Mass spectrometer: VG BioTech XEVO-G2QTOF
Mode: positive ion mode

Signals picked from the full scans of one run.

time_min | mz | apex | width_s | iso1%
1.91 | 159.965 | 1.5e2 | 6 | -
1.92 | 169.976 | 3.3e2 | 2 | -
1.92 | 127.037 | 2.9e2 | 3 | -
1.92 | 284.099 | 1.8e2 | 3 | -
1.92 | 152.056 | 3.8e2 | 4 | -
1.92 | 147.030 | 2.7e2 | 3 | -
1.92 | 184.984 | 1.9e2 | 4 | -
1.92 | 176.094 | 1.4e2 | 2 | -
1.93 | 158.002 | 2.8e2 | 9 | -
1.94 | 157.008 | 2.2e2 | 2 | -
1.94 | 267.098 | 2.2e2 | 2 | -
1.95 | 201.166 | 2.9e2 | 5 | -
1.95 | 476.112 | 2.5e2 | 3 | -
1.95 | 259.068 | 1.4e2 | 3 | -
1.95 | 201.954 | 1.4e2 | 2 | -
1.95 | 151.039 | 1.3e2 | 4 | -
1.95 | 203.182 | 3.4e2 | 5 | -
1.95 | 176.034 | 2.6e2 | 2 | -
1.95 | 140.107 | 1.9e2 | 4 | -
1.95 | 130.046 | 1.6e2 | 5 | -
1.96 | 145.048 | 1.5e2 | 6 | -
1.97 | 204.984 | 3.2e2 | 2 | -
1.97 | 476.127 | 2.5e2 | 3 | -
1.97 | 188.093 | 1.9e2 | 2 | -
1.97 | 291.954 | 1.5e2 | 3 | -
1.97 | 112.015 | 1.4e2 | 2 | -
1.97 | 182.985 | 3.7e2 | 6 | -
1.97 | 291.090 | 2.0e2 | 2 | -
1.97 | 605.233 | 1.7e2 | 2 | -
1.97 | 346.117 | 1.6e2 | 3 | -
1.97 | 146.061 | 3.2e2 | 4 | -
1.97 | 229.154 | 2.9e2 | 2 | -
1.98 | 116.053 | 2.9e2 | 5 | -
1.98 | 349.086 | 1.4e2 | 3 | -
1.98 | 75.025 | 1.3e2 | 3 | -
1.98 | 308.088 | 2.5e2 | 3 | -
1.98 | 132.099 | 2.3e2 | 4 | -
1.98 | 148.059 | 2.0e2 | 3 | -
1.98 | 193.070 | 1.4e2 | 2 | -
1.98 | 369.063 | 1.3e2 | 4 | -
1.98 | 160.095 | 1.3e2 | 6 | -
1.99 | 310.055 | 1.9e2 | 5 | -
1.99 | 123.042 | 1.6e2 | 6 | -
1.99 | 111.006 | 1.5e2 | 3 | -
1.99 | 139.005 | 3.3e2 | 1 | -
1.99 | 130.009 | 2.4e2 | 4 | -
1.99 | 197.078 | 1.8e2 | 2 | -
1.99 | 145.045 | 1.5e2 | 2 | -
2.00 | 138.091 | 2.5e2 | 5 | -
2.00 | 302.087 | 2.2e2 | 5 | -
2.00 | 137.059 | 1.5e2 | 4 | -
2.02 | 186.954 | 4.5e2 | 4 | -
2.02 | 125.064 | 2.0e2 | 3 | -
2.02 | 121.062 | 1.6e2 | 4 | -
2.02 | 147.031 | 1.3e2 | 5 | -
2.03 | 259.077 | 1.9e2 | 4 | -
2.03 | 242.984 | 1.4e2 | 4 | -
2.03 | 199.988 | 2.1e2 | 3 | -
2.03 | 110.019 | 1.8e2 | 4 | -
2.04 | 171.996 | 2.1e2 | 5 | -
2.04 | 97.027 | 1.8e2 | 2 | -
2.04 | 111.983 | 1.5e2 | 4 | -
2.04 | 145.048 | 4.5e2 | 4 | -
2.04 | 153.038 | 3.5e2 | 1 | -
2.04 | 184.985 | 1.8e2 | 5 | -
2.04 | 130.049 | 1.3e2 | 4 | -
2.05 | 371.144 | 3.8e2 | 3 | -
2.05 | 319.050 | 3.0e2 | 4 | -
2.05 | 308.091 | 2.7e2 | 3 | -
2.05 | 215.968 | 1.6e2 | 2 | -
2.05 | 156.965 | 1.5e2 | 5 | -
2.05 | 144.063 | 1.4e2 | 3 | -
2.05 | 209.093 | 2.9e2 | 4 | -
2.05 | 158.005 | 2.4e2 | 6 | -
2.05 | 166.085 | 1.7e2 | 5 | -
2.05 | 353.140 | 1.7e2 | 4 | -
2.05 | 287.110 | 1.7e2 | 3 | -
2.06 | 127.039 | 4.2e2 | 3 | -
2.06 | 319.046 | 3.6e2 | 4 | -
2.06 | 209.089 | 2.8e2 | 4 | -
2.06 | 163.059 | 2.5e2 | 3 | -
2.06 | 166.088 | 2.1e2 | 3 | -
2.06 | 292.053 | 1.8e2 | 3 | -
2.06 | 325.118 | 1.7e2 | 1 | -
2.06 | 302.043 | 1.6e2 | 2 | -
2.07 | 282.155 | 3.7e2 | 4 | -
2.07 | 229.106 | 3.6e2 | 5 | -
2.07 | 211.098 | 2.7e2 | 3 | -
2.07 | 310.187 | 2.6e2 | 3 | -
2.07 | 85.028 | 2.3e2 | 5 | -
2.07 | 125.061 | 1.8e2 | 4 | -
2.07 | 192.066 | 1.5e2 | 3 | -
2.07 | 318.040 | 4.5e2 | 3 | -
2.07 | 96.961 | 1.4e2 | 5 | -
2.07 | 109.024 | 1.4e2 | 2 | -
2.07 | 85.065 | 1.3e2 | 5 | -
2.08 | 292.046 | 2.8e2 | 8 | -
2.08 | 582.164 | 2.0e2 | 1 | -
2.08 | 199.984 | 1.5e2 | 2 | -
2.09 | 169.977 | 3.9e2 | 4 | -
2.09 | 113.961 | 1.8e2 | 2 | -
2.09 | 179.051 | 1.4e2 | 3 | -
2.10 | 154.989 | 1.4e2 | 2 | -
2.10 | 209.040 | 3.8e2 | 1 | -
2.10 | 318.035 | 2.5e2 | 2 | -
2.10 | 538.123 | 2.5e2 | 3 | -
2.10 | 121.027 | 2.1e2 | 2 | -
2.10 | 130.007 | 1.3e2 | 2 | -
2.10 | 308.098 | 1.3e2 | 2 | -
2.11 | 171.993 | 2.6e2 | 18 | -
2.11 | 271.074 | 2.8e2 | 3 | -
2.11 | 111.009 | 1.4e2 | 1 | -
2.12 | 110.019 | 2.7e2 | 2 | -
2.12 | 157.013 | 2.0e2 | 2 | -
2.12 | 103.074 | 1.6e2 | 8 | -
2.12 | 159.964 | 2.1e2 | 2 | -
2.12 | 190.048 | 2.0e2 | 2 | -
2.13 | 311.126 | 2.6e2 | 3 | -
2.13 | 390.136 | 1.8e2 | 3 | -
2.13 | 341.135 | 1.6e2 | 2 | -
2.13 | 356.106 | 1.4e2 | 2 | -
2.13 | 606.261 | 1.4e2 | 2 | -
2.13 | 148.057 | 1.3e2 | 4 | -
2.14 | 127.070 | 4.6e2 | 4 | -
2.14 | 460.213 | 4.3e2 | 2 | -
2.14 | 181.047 | 2.5e2 | 2 | -
2.14 | 209.048 | 2.0e2 | 3 | -
2.14 | 111.044 | 1.8e2 | 8 | -
2.15 | 467.052 | 4.7e2 | 6 | -
2.15 | 356.101 | 4.0e2 | 4 | -
2.15 | 145.028 | 2.0e2 | 4 | -
2.15 | 190.105 | 3.4e2 | 3 | -
2.15 | 345.143 | 3.2e2 | 4 | -
2.15 | 409.046 | 2.9e2 | 2 | -
2.15 | 371.100 | 2.7e2 | 6 | -
2.15 | 354.091 | 1.7e2 | 3 | -
2.18 | 139.038 | 4.0e2 | 4 | -
2.18 | 356.113 | 3.1e2 | 6 | -
2.18 | 533.138 | 1.7e2 | 4 | -
2.18 | 147.932 | 1.6e2 | 3 | -
2.18 | 468.047 | 1.5e2 | 4 | -
2.18 | 137.023 | 1.5e2 | 3 | -
2.19 | 181.051 | 3.1e2 | 6 | -
2.19 | 157.050 | 2.8e2 | 6 | -
2.19 | 409.056 | 2.7e2 | 4 | -
2.19 | 153.054 | 1.7e2 | 5 | -
2.19 | 412.068 | 1.2e2 | 5 | -
2.19 | 353.090 | 3.5e2 | 5 | -
2.19 | 197.044 | 1.9e2 | 6 | -
2.19 | 443.164 | 1.6e2 | 4 | -
2.19 | 129.023 | 1.6e2 | 5 | -
2.19 | 89.507 | 1.5e2 | 5 | -
2.20 | 313.086 | 1.3e2 | 3 | -
2.21 | 373.108 | 2.6e2 | 5 | -
2.21 | 259.129 | 2.3e2 | 3 | -
2.21 | 154.989 | 2.2e2 | 3 | -
2.21 | 182.982 | 1.8e2 | 3 | -
2.21 | 147.068 | 1.8e2 | 4 | -
2.21 | 147.030 | 1.3e2 | 16 | -
2.22 | 234.112 | 4.7e2 | 3 | -
2.22 | 427.202 | 2.9e2 | 5 | -
2.22 | 467.042 | 2.7e2 | 5 | -
2.23 | 411.058 | 1.6e2 | 5 | -
2.23 | 159.961 | 1.5e2 | 2 | -
2.24 | 249.124 | 4.0e2 | 3 | -
2.24 | 138.054 | 3.6e2 | 3 | -
2.24 | 139.002 | 1.7e2 | 10 | -
2.24 | 309.094 | 1.6e2 | 8 | -
2.26 | 167.071 | 3.0e2 | 3 | -
2.26 | 127.039 | 2.6e2 | 2 | -
2.26 | 129.052 | 2.2e2 | 4 | -
2.26 | 157.046 | 2.1e2 | 3 | -
2.26 | 147.064 | 2.1e2 | 10 | -
2.26 | 337.094 | 1.6e2 | 5 | -
2.26 | 135.044 | 1.2e2 | 3 | -
2.27 | 113.963 | 2.5e2 | 8 | -
2.27 | 536.180 | 1.6e2 | 2 | -
2.27 | 136.073 | 1.3e2 | 5 | -
2.27 | 153.142 | 1.2e2 | 5 | -
2.27 | 169.976 | 3.3e2 | 6 | -
2.27 | 138.090 | 3.1e2 | 5 | -
2.27 | 171.990 | 3.0e2 | 3 | -
2.27 | 289.093 | 2.1e2 | 5 | -
2.27 | 541.244 | 1.5e2 | 4 | -
2.28 | 224.092 | 2.0e2 | 4 | -
2.28 | 361.148 | 1.4e2 | 4 | -
2.28 | 158.575 | 1.4e2 | 4 | -
2.29 | 111.022 | 2.2e2 | 5 | -
2.29 | 103.054 | 2.2e2 | 4 | -
2.29 | 107.048 | 2.0e2 | 4 | -
2.32 | 135.068 | 4.9e2 | 3 | -
2.32 | 137.060 | 2.1e2 | 5 | -
2.32 | 485.211 | 1.8e2 | 6 | -
2.33 | 186.958 | 4.6e2 | 4 | -
2.33 | 168.066 | 3.8e2 | 4 | -
2.33 | 355.096 | 2.8e2 | 3 | -
2.33 | 188.039 | 2.4e2 | 5 | -
2.33 | 287.122 | 1.5e2 | 2 | -
2.33 | 188.959 | 1.5e2 | 1 | -
2.33 | 201.953 | 1.3e2 | 4 | -
